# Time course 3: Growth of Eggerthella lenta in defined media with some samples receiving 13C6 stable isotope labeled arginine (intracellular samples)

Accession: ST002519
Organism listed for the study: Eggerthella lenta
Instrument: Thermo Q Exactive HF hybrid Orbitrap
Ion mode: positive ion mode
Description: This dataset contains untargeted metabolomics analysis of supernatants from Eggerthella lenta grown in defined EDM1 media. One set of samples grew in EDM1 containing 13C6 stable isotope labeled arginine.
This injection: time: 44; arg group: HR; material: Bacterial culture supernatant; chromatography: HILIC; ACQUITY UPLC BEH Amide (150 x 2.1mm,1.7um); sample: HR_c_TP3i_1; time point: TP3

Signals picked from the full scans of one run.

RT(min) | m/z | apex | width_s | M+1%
1.93 | 198.1769 | 2.6e5 | 6 | -
1.93 | 210.1849 | 4.5e4 | 17 | -
1.94 | 98.0714 | 3.1e5 | 8 | -
1.94 | 182.9759 | 2.1e5 | 12 | -
1.94 | 183.9850 | 1.7e5 | 5 | -
1.94 | 197.1679 | 9.7e4 | 6 | -
1.94 | 341.0986 | 8.6e4 | 8 | -
1.94 | 140.9668 | 7.9e4 | 7 | -
1.94 | 219.0482 | 6.7e4 | 25 | -
1.94 | 187.1438 | 4.8e4 | 9 | -
1.95 | 221.9941 | 4.8e4 | 3 | -
1.96 | 230.2479 | 4.4e5 | 3 | -
1.96 | 400.3789 | 1.4e5 | 3 | -
1.96 | 477.3101 | 4.3e4 | 5 | -
1.96 | 145.0973 | 4.3e4 | 5 | -
1.97 | 196.1522 | 7.4e4 | 5 | -
1.97 | 99.9693 | 6.6e4 | 6 | -
1.97 | 214.0558 | 6.5e4 | 4 | -
1.98 | 184.9894 | 1.2e5 | 13 | -
1.98 | 140.9668 | 8.0e4 | 5 | -
1.98 | 208.1699 | 5.5e4 | 7 | -
1.98 | 126.1279 | 4.8e4 | 26 | -
1.98 | 130.0501 | 4.4e4 | 6 | -
1.98 | 160.0971 | 3.9e4 | 3 | -
1.99 | 227.1756 | 3.2e5 | 8 | 19
1.99 | 476.3075 | 1.7e5 | 5 | -
1.99 | 370.3682 | 7.0e4 | 3 | -
1.99 | 494.8122 | 3.9e4 | 8 | -
2.00 | 139.9988 | 1.1e5 | 4 | -
2.00 | 196.1870 | 6.1e4 | 17 | -
2.01 | 214.1196 | 1.2e5 | 5 | -
2.01 | 214.1417 | 1.0e5 | 4 | -
2.01 | 184.1813 | 5.4e4 | 11 | -
2.01 | 74.0928 | 3.9e4 | 3 | -
2.02 | 372.3475 | 1.3e5 | 3 | -
2.02 | 99.0136 | 7.5e4 | 7 | -
2.02 | 169.0760 | 4.6e4 | 4 | -
2.02 | 330.3006 | 7.2e4 | 6 | -
2.04 | 214.0315 | 3.0e5 | 7 | -
2.04 | 217.0980 | 7.6e4 | 30 | -
